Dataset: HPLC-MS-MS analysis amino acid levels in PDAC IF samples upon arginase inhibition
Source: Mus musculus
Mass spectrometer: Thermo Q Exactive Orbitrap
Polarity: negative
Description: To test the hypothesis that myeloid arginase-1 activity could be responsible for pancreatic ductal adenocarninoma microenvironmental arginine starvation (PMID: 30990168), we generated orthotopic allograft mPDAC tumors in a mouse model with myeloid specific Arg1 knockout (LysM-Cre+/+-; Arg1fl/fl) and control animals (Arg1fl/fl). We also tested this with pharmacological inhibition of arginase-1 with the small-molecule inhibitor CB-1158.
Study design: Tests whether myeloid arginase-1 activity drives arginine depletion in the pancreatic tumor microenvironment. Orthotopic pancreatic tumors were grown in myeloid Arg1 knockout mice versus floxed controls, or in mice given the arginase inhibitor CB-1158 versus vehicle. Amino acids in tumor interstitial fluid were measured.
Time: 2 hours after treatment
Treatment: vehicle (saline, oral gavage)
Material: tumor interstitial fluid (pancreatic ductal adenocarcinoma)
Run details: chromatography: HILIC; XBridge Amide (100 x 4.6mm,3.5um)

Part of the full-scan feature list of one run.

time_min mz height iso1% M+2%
7.86 173.0569 1.2e5 - -
7.86 116.0789 1.1e5 - -
7.86 191.9948 9.3e4 - -
7.86 121.0885 7.7e4 - -
7.86 313.0346 5.5e4 - -
7.88 221.9843 8.0e5 - -
7.88 287.0521 7.6e5 13 -
7.88 281.9966 2.2e5 - -
7.88 163.0249 2.2e5 - -
7.88 374.0370 1.7e5 - -
7.88 134.0282 1.5e5 - -
7.88 298.0238 1.4e5 - -
7.88 123.7233 1.1e5 - -
7.88 116.0259 1.1e5 - -
7.88 346.9904 9.8e4 - -
7.88 411.9939 9.4e4 - -
7.88 207.9688 9.0e4 - -
7.88 185.0820 7.9e4 - -
7.88 396.0191 7.3e4 - -
7.88 116.0858 6.5e4 - -
7.88 138.0934 6.2e4 - -
7.88 256.9907 5.9e4 - -
7.88 63.9618 4.8e4 - -
7.91 499.0515 1.6e5 - -
7.91 106.9808 1.4e5 - -
7.91 168.9635 1.2e5 - -
7.91 250.0199 9.9e4 - -
7.91 272.9996 9.8e4 - -
7.91 171.1028 5.6e4 - -
7.91 280.2365 4.5e4 - -
7.91 304.2365 4.1e4 - -
7.93 124.0007 7.3e5 - -
7.93 334.0815 3.0e5 - -
7.93 132.0303 1.1e5 - -
7.93 139.0512 1.0e5 - -
7.93 287.0983 8.3e4 - -
7.95 119.9763 1.8e5 - -
7.95 171.0664 1.7e5 - -
7.95 181.0289 1.6e5 - -
7.95 135.0235 1.5e5 - -
7.95 175.0613 1.2e5 - -
7.95 223.9819 5.0e4 - -
7.95 241.2175 4.1e4 - -
7.98 173.0819 4.6e5 - -
7.98 271.1033 4.0e5 - -
7.98 92.0345 2.7e5 - -
7.98 247.0403 1.5e5 - -
7.98 158.9119 1.5e5 - -
7.98 323.0792 1.3e5 - -
7.98 209.0666 1.3e5 - -
7.98 259.1300 1.2e5 - -
7.98 325.0950 1.2e5 - -
7.98 125.9003 9.3e4 - -
7.98 299.0985 9.0e4 - -
7.98 433.9750 8.5e4 - -
7.98 244.0673 8.3e4 - -
7.98 119.0727 7.9e4 - -
7.98 189.0767 6.3e4 - -
8.00 119.0666 3.3e5 - -
8.00 182.0750 2.9e5 - -
8.00 135.0353 2.6e5 - -
8.00 317.1090 2.5e5 - -
8.00 128.0716 2.2e5 - -
8.00 285.0827 1.5e5 - -
8.00 212.0329 1.3e5 - -
8.00 134.9721 9.2e4 - -
8.00 134.9874 8.3e4 - -
8.00 218.0465 7.8e4 - -
8.00 311.1095 7.0e4 - -
8.00 157.0141 6.8e4 - -
8.00 187.0610 4.2e4 - -
8.00 86.0253 3.8e4 - -
8.02 135.0343 1.6e5 - -
8.02 196.0591 1.4e5 - -
8.02 364.0924 9.9e4 - -
8.02 135.0726 9.2e4 - -
8.02 135.0875 7.4e4 - -
8.02 303.9876 5.5e4 - -
8.02 183.9629 4.0e4 - -
8.05 85.0299 6.7e5 - -
8.05 114.0602 1.6e5 - -
8.05 241.0927 1.2e5 - -
8.05 119.0727 9.5e4 - -
8.05 329.1093 7.7e4 - -
8.05 202.0728 7.4e4 - -
8.05 144.0303 7.3e4 - -
8.07 159.0299 5.2e5 - -
8.07 294.1194 5.2e5 13 -
8.07 89.0150 3.9e5 - -
8.07 137.0339 3.0e5 - -
8.07 297.0830 2.6e5 - -
8.07 300.1332 2.6e5 - -
8.07 369.1213 1.9e5 - -
8.07 214.9495 1.3e5 - -
8.07 353.0962 1.2e5 - -
8.07 179.0285 9.2e4 - -
8.07 292.0356 9.0e4 - -
8.07 311.0986 8.4e4 - -
8.07 282.2520 6.3e4 - -
8.07 261.0594 6.1e4 - -
8.07 326.0590 6.0e4 - -
8.07 88.8519 5.9e4 - -
8.07 95.0250 4.9e4 - -
8.10 215.0243 4.0e5 - -
8.10 89.0550 3.7e5 - -
8.10 178.9672 1.4e5 - -
8.10 215.1470 1.0e5 - -
8.10 239.0883 9.5e4 - -
8.10 255.0722 9.4e4 - -
8.10 290.0883 7.3e4 - -
8.10 435.0318 6.6e4 - -
8.10 217.0123 6.3e4 - -
8.10 253.0564 5.3e4 - -
8.10 370.1570 4.9e4 - -
8.10 149.0342 3.3e4 - -
8.12 89.0472 4.7e5 - -
8.12 275.0538 4.7e5 - -
8.12 95.0138 3.3e5 - -
8.12 89.0343 2.9e5 - -
8.12 321.0806 2.9e5 24 -
8.12 264.0579 1.4e5 - -
8.12 224.0232 1.2e5 - -
8.12 277.0332 1.1e5 - -
8.12 254.9679 9.8e4 - -
8.12 89.0394 9.0e4 - -
8.12 90.0307 8.4e4 - -
8.12 283.1034 8.3e4 - -
8.12 302.1493 7.7e4 - -
8.12 179.3079 6.8e4 - -
8.12 146.9832 6.4e4 - -
8.12 182.0635 6.1e4 - -
8.12 267.0720 5.1e4 - -
8.12 157.0870 4.7e4 - -
8.12 135.0483 4.6e4 - -
8.12 217.1166 4.6e4 - -
8.12 216.9120 3.7e4 - -
8.14 125.0244 5.7e5 - -
8.14 337.0546 5.0e5 17 -
8.14 366.1095 4.8e5 - -
8.14 102.0559 4.8e5 - -
8.14 168.0187 4.3e5 - -
8.14 209.0305 4.1e5 - -
8.14 222.0617 3.3e5 - -
8.14 408.1452 3.2e5 - -
8.14 281.2486 2.6e5 - -
8.14 284.2676 2.5e5 - -
8.14 83.0142 2.5e5 - -
8.14 371.0836 2.4e5 15 -
8.14 167.0138 2.2e5 - -
8.14 159.0662 2.0e5 - -
8.14 107.0349 1.7e5 - -
8.14 169.0080 1.7e5 - -
8.14 98.0070 1.5e5 - -
8.14 116.9286 1.4e5 - -
8.14 217.0190 1.3e5 - -
8.14 296.1351 1.3e5 - -
8.14 264.9981 1.2e5 - -
8.14 222.1111 1.2e5 - -
8.14 167.0793 8.4e4 - -
8.14 101.0204 8.1e4 - -
8.14 310.1512 6.8e4 - -
8.14 345.1040 6.6e4 - -
8.14 129.0587 6.4e4 - -
8.14 126.0561 5.6e4 - -
8.14 282.1198 5.2e4 - -
8.14 166.9839 4.9e4 - -
8.17 347.0849 7.0e5 15 -
8.17 335.0497 4.5e5 - -
8.17 359.1198 4.0e5 17 -
8.17 139.0262 2.1e5 - -
8.17 204.0335 1.3e5 - -
8.17 239.0898 1.2e5 - -
8.17 183.0158 1.1e5 - -
8.17 179.0723 1.0e5 - -
8.17 119.0394 9.3e4 - -
8.17 101.0278 8.9e4 - -
8.17 215.0533 7.0e4 - -
8.17 215.0099 5.8e4 - -
8.17 142.0412 4.5e4 - -
8.17 239.1770 4.3e4 - -
8.19 145.0143 6.3e5 7 -
8.19 309.0829 4.3e5 27 -
8.19 256.2363 2.4e5 - -
8.19 99.0450 1.9e5 - -
8.19 178.9908 1.5e5 - -
8.19 283.0298 1.5e5 - -
8.19 205.0527 1.5e5 - -
8.19 191.0564 1.4e5 - -
8.19 214.9455 1.3e5 - -
8.19 341.1092 1.3e5 - -
8.19 215.1503 1.3e5 - -
8.19 277.0509 1.2e5 - -
8.19 152.9863 1.2e5 - -
8.19 157.0507 8.3e4 - -
8.19 88.8517 5.4e4 - -
8.19 88.6347 5.4e4 - -
8.19 179.0306 5.2e4 - -
8.19 89.4171 5.1e4 - -
8.19 100.9968 4.5e4 - -
8.19 419.0581 4.2e4 - -
8.22 187.0421 5.3e5 - -
8.22 89.0016 4.1e5 - -
8.22 89.0163 1.8e5 - -
8.22 218.0671 1.6e5 - -
8.22 187.1090 1.4e5 - -
8.22 120.0124 1.3e5 - -
8.22 179.1434 1.1e5 - -
8.22 215.1206 8.3e4 - -
8.22 103.0286 7.2e4 - -
8.22 269.2121 7.2e4 - -
8.22 214.9998 6.8e4 - -
8.22 223.9969 6.3e4 - -
8.22 143.0543 6.1e4 - -
8.22 89.0434 5.5e4 - -
8.22 81.0348 5.4e4 - -
8.22 313.0100 4.5e4 - -
8.24 238.0933 4.6e5 - -
8.24 207.0509 2.3e5 - -
8.24 129.0235 1.7e5 - -
8.24 238.9939 1.6e5 - -
8.24 223.0200 1.6e5 - -
8.24 136.1012 1.5e5 - -
8.24 112.0405 1.3e5 - -
8.24 97.0292 7.5e4 - -
8.24 300.0759 7.4e4 - -
8.24 83.0506 5.4e4 - -
8.24 215.3636 5.2e4 - -
8.24 224.0774 4.9e4 - -
8.24 286.0605 4.3e4 - -
8.24 120.0203 3.6e4 - -
8.24 151.0400 3.5e4 - -
8.24 323.0389 3.3e4 - -
8.27 295.0672 6.3e5 12 -
8.27 221.0666 3.8e5 - -
8.27 132.9464 3.3e5 - -
8.27 124.0196 1.6e5 - -
8.27 172.9581 1.3e5 - -
8.27 143.0717 1.0e5 - -
8.27 136.9913 8.6e4 - -
8.27 178.0758 7.9e4 - -
8.27 110.8990 6.7e4 - -
8.27 159.0775 5.3e4 - -
8.29 127.0013 7.6e5 - -
8.29 158.9119 1.5e5 - -
8.29 118.0299 1.4e5 - -
8.29 94.9250 9.9e4 - -
8.29 134.9435 9.4e4 - -
8.29 156.9977 9.1e4 - -
8.29 141.0226 8.1e4 - -
8.29 146.0541 4.8e4 - -
8.29 140.9718 3.7e4 - -
8.29 132.0487 3.7e4 - -
8.29 141.0785 3.2e4 - -
8.29 157.0058 3.1e4 - -
8.31 99.0086 8.1e5 - -
8.31 188.0566 4.0e5 - -
8.31 89.0481 3.0e5 - -
8.31 197.0552 1.8e5 - -
8.31 375.1150 1.5e5 - -
8.31 132.8679 1.3e5 - -
8.31 288.0759 1.3e5 - -
8.31 208.9345 8.6e4 - -
8.31 141.0215 8.3e4 - -
8.31 60.0191 5.8e4 - -
8.31 226.0124 4.6e4 - -
8.31 192.9587 3.7e4 - -
8.31 119.9469 3.7e4 - -
8.34 308.0988 2.7e5 14 -
8.34 92.9281 1.6e5 - -
8.34 126.9050 9.9e4 - -
8.34 89.0398 4.2e4 - -
8.34 194.9772 3.2e4 - -
8.36 297.0829 5.1e5 11 -
8.36 117.0652 2.6e5 - -
8.36 89.0149 2.1e5 - -
8.36 156.0015 1.1e5 - -
8.36 105.0457 9.4e4 - -
8.36 138.0198 4.9e4 - -
8.36 94.0297 3.8e4 - -
8.36 157.0117 3.6e4 - -
8.36 146.9830 3.0e4 - -
8.39 116.9725 7.0e5 - -
8.39 123.9020 2.3e5 - -
8.39 199.0224 1.3e5 - -
8.39 207.0147 1.2e5 - -
8.39 125.9001 9.3e4 - -
8.39 180.0878 7.6e4 - -
8.39 63.9624 7.2e4 - -
8.39 174.9779 6.3e4 - -
8.39 357.1041 5.2e4 - -
8.39 190.0168 4.5e4 - -
8.39 227.9996 3.9e4 - -
8.39 88.8516 3.9e4 - -
8.39 162.0771 3.5e4 - -
8.39 159.1027 3.4e4 - -
8.39 227.0044 3.2e4 - -
8.39 417.0262 2.9e4 - -
8.41 117.0531 4.1e5 - -
8.41 309.0464 3.9e5 - -
8.41 89.0016 2.9e5 - -
8.41 173.0930 2.7e5 - -
8.41 257.0431 1.2e5 - -
8.41 268.1038 6.9e4 - -
8.41 110.0084 6.8e4 - -
8.41 112.9225 5.5e4 - -
8.41 156.0535 4.4e4 - -
8.41 278.1245 4.2e4 - -
8.41 64.9702 3.4e4 - -
8.41 310.1146 3.3e4 - -
8.44 160.0615 4.1e5 9 -
8.44 291.0357 1.6e5 - -
8.44 257.0280 1.5e5 - -
8.44 88.0315 9.1e4 - -
8.44 174.0496 8.7e4 - -
8.44 169.8774 7.9e4 - -
8.44 116.4324 7.2e4 - -
8.44 117.6109 6.9e4 - -
8.44 117.2808 6.2e4 - -
8.44 116.7591 5.8e4 - -
8.44 201.9968 5.8e4 - -
8.44 121.0324 5.2e4 - -
8.44 306.0465 4.5e4 - -
8.44 212.0539 4.2e4 - -
8.44 116.7554 3.5e4 - -
8.46 186.0174 4.1e5 - -
8.46 88.0100 1.7e5 - -
8.46 365.1359 1.2e5 - -
8.46 206.1033 1.2e5 - -
8.46 286.0446 6.0e4 - -
8.46 302.1218 3.9e4 - -
8.46 188.0160 3.7e4 - -
8.48 146.0823 7.3e5 9 -
8.48 170.0435 5.5e5 - -
8.48 116.9730 4.4e5 - -
8.48 117.0337 2.8e5 - -
8.48 89.0372 2.4e5 - -
8.48 283.1135 1.7e5 - -
8.48 184.0283 1.0e5 - -
8.48 249.1455 9.7e4 - -
8.48 241.0917 7.9e4 - -
8.48 257.0658 7.0e4 - -
8.48 61.0200 5.8e4 - -
8.48 261.0728 5.3e4 - -
8.48 139.0514 4.8e4 - -
8.48 119.0727 3.7e4 - -
8.48 73.0529 3.5e4 - -
8.51 212.0653 5.0e5 - -
8.51 228.0392 3.6e5 - -
8.51 261.1316 2.9e5 - -
8.51 291.1674 2.6e5 - -
8.51 299.0876 1.7e5 - -
8.51 203.9946 1.2e5 - -
8.51 190.0246 6.8e4 - -
8.51 94.9807 6.8e4 - -
8.51 198.0716 5.6e4 - -
8.51 231.0620 5.0e4 - -
8.51 250.1294 4.0e4 - -
8.53 188.0207 1.9e5 - -
8.53 196.0745 1.8e5 - -
8.53 116.9864 1.6e5 - -
8.53 131.0594 1.3e5 - -
8.53 123.0562 1.1e5 - -
8.53 297.1084 8.0e4 - -
8.53 310.1255 7.7e4 - -
8.53 196.9941 5.6e4 - -
8.53 227.0593 5.0e4 - -
8.53 148.0616 4.6e4 - -
8.53 205.9908 4.5e4 - -
8.53 227.0048 3.1e4 - -
8.55 186.0456 6.1e5 - -
8.55 166.0389 5.2e5 - -
8.55 151.0262 4.2e5 - -
8.55 142.9986 4.0e5 - -
8.55 208.9858 3.6e5 - -
8.55 118.0539 3.0e5 - -
8.55 136.8917 2.5e5 - -
8.55 228.9932 2.2e5 - -
8.55 89.0351 2.0e5 - -
8.55 217.0483 1.6e5 - -
8.55 125.0012 1.6e5 - -
8.55 168.0361 1.3e5 - -
8.55 108.9019 1.2e5 - -
8.55 210.9829 1.1e5 - -
8.55 88.0317 1.1e5 - -
8.55 130.9573 1.1e5 - -
8.55 88.0504 1.0e5 - -
8.55 135.8949 9.1e4 - -
8.55 175.0013 6.9e4 - -
8.55 241.0845 5.2e4 - -
8.55 288.0516 4.7e4 - -
8.55 159.0300 4.5e4 - -
8.55 112.9881 3.6e4 - -
8.58 96.9696 4.5e5 - -
8.58 298.1145 4.5e5 11 -
8.58 303.1249 3.2e5 - -
8.58 98.9667 1.2e5 - -
8.58 271.1024 1.1e5 - -
8.58 287.0763 8.6e4 - -
8.58 249.1204 7.6e4 - -
8.58 221.0384 7.2e4 - -
